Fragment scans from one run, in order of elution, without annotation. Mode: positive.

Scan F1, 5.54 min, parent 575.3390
mz = 125.0989, 227.1263, 228.1354, 245.1372, 369.2264, 387.2363, 397.2132, 415.2370, 539.3248, 540.3199, 541.3232, 557.3286, 558.3347, 559.3259
intensity = 178, 318, 276, 234, 574, 1000, 187, 649, 385, 176, 306, 922, 624, 214

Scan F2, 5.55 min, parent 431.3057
mz = 134.1083, 135.0272, 144.9635, 161.1326, 218.9357, 241.2214, 249.1151, 254.2482, 256.2607, 320.1906, 413.3827, 423.2807, 429.2260, 431.3109
intensity = 232, 260, 237, 226, 249, 254, 277, 1000, 294, 254, 243, 260, 305, 644

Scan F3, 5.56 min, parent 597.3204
mz = 217.1106, 227.1201, 241.1254, 256.8293, 275.1274, 405.3025, 409.2325, 413.2265, 542.4459, 555.7330, 575.9913, 583.3516, 595.3471, 597.3250
intensity = 68, 62, 75, 62, 62, 66, 68, 65, 69, 69, 71, 84, 262, 1000

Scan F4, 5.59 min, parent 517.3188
mz = 95.0879, 97.0661, 203.2590, 221.1380, 253.1045, 275.1306, 342.2448, 430.2494, 455.2065, 475.2145, 481.1947, 498.5016, 501.3248, 515.2877
intensity = 723, 631, 631, 815, 661, 1000, 692, 661, 723, 769, 738, 677, 692, 908

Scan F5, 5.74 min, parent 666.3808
mz = 183.0860, 199.1680, 209.1178, 251.1768, 327.7548, 492.2117, 505.8657, 623.3521, 655.3622, 663.8888, 664.0373, 664.3934, 664.4374, 666.3837
intensity = 177, 224, 167, 197, 181, 191, 171, 184, 187, 174, 221, 542, 227, 1000

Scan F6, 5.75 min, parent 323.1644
mz = 107.0956, 133.0616, 151.0768, 162.0611, 176.0760, 186.1255, 197.0727, 223.0899, 236.1141, 285.2770, 289.2287, 295.1758, 321.1079, 321.2364
intensity = 495, 455, 596, 485, 606, 505, 525, 475, 495, 889, 565, 525, 1000, 565

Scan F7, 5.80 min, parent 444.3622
mz = 195.1190, 199.1374, 237.0938, 315.1760, 322.9511, 325.2654, 326.2753, 342.1346, 356.2034, 390.7148, 430.3530, 442.2427, 442.3683, 444.3683
intensity = 267, 407, 281, 459, 281, 259, 504, 281, 370, 281, 259, 281, 481, 1000

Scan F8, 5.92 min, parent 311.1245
mz = 76.9476, 121.1017, 142.9358, 149.0564, 149.0953, 159.1129, 161.0999, 193.1227, 225.1223, 257.1297, 275.2072, 283.2187, 293.2114, 311.1252
intensity = 175, 175, 382, 329, 193, 206, 180, 219, 215, 232, 193, 211, 189, 1000

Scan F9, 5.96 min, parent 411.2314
mz = 173.0950, 211.0798, 228.1275, 264.0598, 272.1482, 301.1812, 333.1821, 368.9868, 378.1422, 379.2267, 379.7346, 409.1871, 409.2153, 411.2331
intensity = 66, 65, 61, 69, 91, 66, 59, 71, 61, 64, 61, 86, 59, 1000

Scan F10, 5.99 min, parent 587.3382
mz = 109.1021, 110.1115, 117.0662, 121.0665, 125.0969, 227.1308, 274.1316, 399.2346, 416.2277, 431.4067, 487.3140, 569.3304, 571.3773, 580.3182
intensity = 509, 554, 455, 438, 607, 706, 509, 1000, 428, 544, 518, 991, 420, 438

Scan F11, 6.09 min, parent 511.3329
mz = 128.1174, 161.0974, 227.2026, 241.0857, 245.1511, 250.1373, 343.2663, 457.3844, 458.4108, 465.2887, 475.2937, 477.2831, 509.3273, 511.3386
intensity = 221, 239, 190, 234, 195, 226, 257, 181, 265, 195, 186, 181, 177, 1000

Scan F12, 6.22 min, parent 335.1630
mz = 172.0803, 213.8501, 238.1769, 253.2113, 253.9572, 254.0745, 254.2203, 255.2306, 287.1508, 297.1487, 306.2858, 326.6960, 333.1996, 335.1614
intensity = 630, 630, 667, 592, 630, 630, 592, 1000, 722, 630, 648, 796, 889, 944

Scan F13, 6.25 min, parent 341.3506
mz = 130.0844, 155.1459, 157.1056, 164.0894, 173.0477, 224.1645, 272.1480, 296.2975, 297.2989, 305.3010, 307.2690, 322.9190, 339.2509, 341.3500
intensity = 282, 302, 302, 282, 275, 282, 362, 456, 289, 289, 295, 362, 470, 1000

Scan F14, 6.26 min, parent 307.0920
mz = 105.0255, 121.0096, 163.0739, 192.1971, 197.0506, 288.1975, 289.1884, 291.1927, 297.0975, 303.0829, 305.1307, 305.2484, 305.3080, 307.0961
intensity = 105, 92, 683, 107, 116, 88, 135, 96, 90, 111, 101, 101, 101, 1000

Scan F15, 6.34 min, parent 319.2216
mz = 101.0236, 153.1271, 189.1108, 222.2198, 275.2036, 277.1716, 280.1186, 301.2141, 302.2225, 309.1769, 317.2123, 317.2856, 317.3269, 319.2221
intensity = 384, 283, 348, 261, 333, 362, 232, 768, 268, 341, 326, 326, 297, 1000

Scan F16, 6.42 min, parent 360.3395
mz = 105.0355, 163.0729, 164.0762, 180.1865, 186.2207, 197.1288, 261.2276, 270.2732, 291.1989, 338.1850, 341.3658, 358.2208, 358.2971, 360.3438
intensity = 622, 652, 646, 342, 299, 287, 281, 274, 281, 287, 287, 530, 342, 1000

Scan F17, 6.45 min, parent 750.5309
mz = 200.8517, 263.0839, 279.1635, 283.2487, 283.2722, 377.1906, 399.1844, 400.1737, 443.3026, 454.2608, 539.2482, 711.7323, 731.3905, 748.1611
intensity = 244, 175, 179, 203, 195, 183, 1000, 557, 203, 195, 179, 203, 207, 211

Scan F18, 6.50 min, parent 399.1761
mz = 95.0861, 102.1068, 105.0377, 119.0840, 236.1479, 269.1096, 273.1734, 283.2621, 286.1872, 327.1748, 358.8115, 371.2227, 396.6703, 399.1779
intensity = 251, 247, 203, 238, 260, 186, 242, 1000, 208, 234, 260, 225, 186, 866

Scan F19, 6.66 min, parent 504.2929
mz = 95.0841, 160.0077, 213.1173, 227.2053, 239.1485, 255.2371, 283.2593, 286.1306, 344.2437, 359.2421, 365.1328, 407.2846, 458.1844, 504.2959
intensity = 80, 85, 87, 80, 87, 91, 137, 100, 89, 81, 172, 83, 81, 1000

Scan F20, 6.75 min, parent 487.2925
mz = 107.0957, 128.9499, 151.1020, 177.1142, 213.0478, 227.1304, 239.1488, 240.1545, 290.1844, 407.3335, 408.3381, 467.2956, 484.4493, 485.2830
intensity = 174, 167, 206, 240, 174, 178, 254, 185, 258, 1000, 296, 213, 178, 275

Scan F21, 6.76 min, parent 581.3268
mz = 109.0635, 224.1080, 227.0611, 287.1140, 302.1516, 335.2451, 421.2155, 436.2572, 539.9833, 559.3336, 578.2758, 579.3535, 579.3848, 581.3298
intensity = 245, 217, 226, 264, 260, 226, 212, 226, 226, 260, 382, 288, 269, 1000

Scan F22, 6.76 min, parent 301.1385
mz = 107.0854, 134.1752, 145.0739, 161.1024, 179.1727, 227.2114, 235.1825, 239.8418, 246.0805, 247.0305, 259.1665, 263.2324, 264.2376, 299.3695
intensity = 635, 558, 596, 885, 693, 1000, 500, 981, 770, 616, 711, 693, 846, 558

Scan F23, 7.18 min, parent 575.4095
mz = 177.1694, 257.1324, 283.2640, 313.2743, 339.2507, 346.1999, 433.2148, 436.1819, 553.3293, 553.6536, 559.2906, 566.1981, 573.3667, 575.4136
intensity = 80, 62, 83, 73, 70, 76, 57, 80, 63, 97, 85, 64, 57, 1000

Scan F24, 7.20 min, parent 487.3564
mz = 82.9237, 189.0888, 255.2269, 297.1967, 299.2039, 372.3315, 403.0818, 431.1584, 447.1280, 447.8227, 449.3065, 453.8066, 485.2770, 487.3597
intensity = 38, 36, 45, 40, 42, 48, 38, 35, 39, 36, 37, 45, 40, 1000

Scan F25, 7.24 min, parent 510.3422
mz = 125.9324, 133.0892, 186.1039, 244.0844, 275.2003, 311.2936, 312.2990, 319.1852, 366.7343, 379.2651, 430.3913, 454.3305, 456.2778, 510.3463
intensity = 52, 47, 46, 61, 59, 478, 113, 51, 47, 52, 70, 51, 59, 1000

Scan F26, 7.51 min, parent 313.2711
mz = 102.1290, 105.0316, 111.1163, 156.8663, 173.1526, 179.1807, 222.2378, 257.2540, 277.2580, 296.2405, 310.9048, 311.1646, 311.2541, 313.2747
intensity = 177, 196, 249, 201, 172, 263, 263, 220, 220, 211, 235, 412, 373, 1000

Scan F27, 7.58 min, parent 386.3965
mz = 82.8984, 206.2439, 312.0217, 321.9291, 338.3781, 346.7966, 349.1802, 350.3888, 366.3685, 367.3750, 368.3897, 369.3928, 384.1960, 386.3989
intensity = 47, 51, 46, 62, 48, 46, 44, 48, 52, 48, 276, 135, 56, 1000

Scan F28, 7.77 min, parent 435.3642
mz = 133.0891, 134.0969, 153.9311, 177.1114, 191.1747, 221.1357, 239.1482, 240.1469, 241.1472, 261.1696, 285.1207, 285.2791, 329.3118, 435.3670
intensity = 241, 156, 148, 443, 136, 159, 452, 142, 145, 153, 134, 224, 142, 1000

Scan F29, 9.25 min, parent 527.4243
mz = 198.9634, 256.9730, 265.1474, 327.1928, 367.9359, 369.3422, 382.8512, 436.7310, 455.4619, 494.1080, 506.4749, 524.2812, 525.4140, 527.4296
intensity = 45, 42, 46, 44, 45, 42, 42, 53, 47, 54, 51, 43, 52, 1000

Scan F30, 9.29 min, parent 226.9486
mz = 158.9654, 225.1101
intensity = 1000, 294

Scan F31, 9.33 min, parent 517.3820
mz = 116.0586, 158.9649, 223.1291, 233.1135, 235.1400, 310.9333, 311.0000, 327.6796, 357.6782, 450.1391, 513.6679, 514.9814, 515.3563, 517.3772
intensity = 437, 540, 391, 1000, 448, 517, 483, 414, 575, 460, 621, 506, 402, 977

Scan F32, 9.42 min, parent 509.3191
mz = 254.2906, 270.3257, 284.3384, 298.3442, 306.8925, 329.2483, 342.4222, 373.2197, 375.3105, 379.1375, 468.2340, 481.6541, 506.5603, 507.4073
intensity = 516, 1000, 694, 726, 468, 565, 468, 645, 436, 452, 516, 710, 500, 436

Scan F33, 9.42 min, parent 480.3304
mz = 227.1995, 263.1356, 268.1148, 274.7417, 329.1905, 377.1056, 434.9736, 451.7531, 469.8318, 477.3437, 477.4002, 478.3923, 478.8233, 480.3337
intensity = 62, 54, 59, 32, 55, 71, 40, 34, 46, 58, 40, 55, 59, 1000

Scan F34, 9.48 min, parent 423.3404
mz = 179.0041, 216.9222, 218.9143, 226.9465, 234.0352, 293.8529, 313.1922, 318.8853, 335.3384, 382.2180, 423.3416
intensity = 178, 141, 212, 95, 100, 120, 104, 125, 133, 208, 1000

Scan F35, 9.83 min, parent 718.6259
mz = 126.0240, 200.9674, 306.9029, 398.4800, 415.7555, 447.9053, 551.6778, 562.8317, 620.4490, 688.4927, 693.1159, 701.9218, 716.9401, 718.6307
intensity = 140, 140, 119, 119, 132, 192, 161, 130, 135, 150, 137, 137, 119, 1000

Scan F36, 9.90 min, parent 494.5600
mz = 112.9597, 226.9519, 242.2867, 260.1769, 269.3057, 270.3159, 299.3455, 338.2218, 361.8531, 362.9241, 391.1167, 445.0939, 488.1933, 494.5656
intensity = 98, 205, 91, 91, 98, 159, 83, 78, 76, 142, 87, 91, 87, 1000

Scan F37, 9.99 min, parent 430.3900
mz = 80.0099, 85.0118, 123.1204, 226.9534, 291.9189, 311.2953, 344.8491, 362.9472, 377.8046, 379.2606, 387.8007, 391.2378, 410.2457, 428.7354
intensity = 285, 470, 238, 1000, 252, 271, 292, 252, 411, 391, 324, 311, 258, 344

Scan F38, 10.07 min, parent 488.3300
mz = 179.1857, 304.1784, 309.2080, 347.2151, 420.0270, 432.8211, 446.8206, 465.9447, 465.9791, 466.3057, 469.0523, 470.9417, 485.2834, 488.3303
intensity = 264, 173, 177, 209, 173, 209, 185, 244, 217, 220, 169, 193, 173, 1000

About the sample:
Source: Homo sapiens
MS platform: maXis
Sample: clinical group: healthy; method: electrospray ionization (positive), C18 reverse phase, maXis Impact; material: skin swab; extract: ethanol-water (1:1)
Study: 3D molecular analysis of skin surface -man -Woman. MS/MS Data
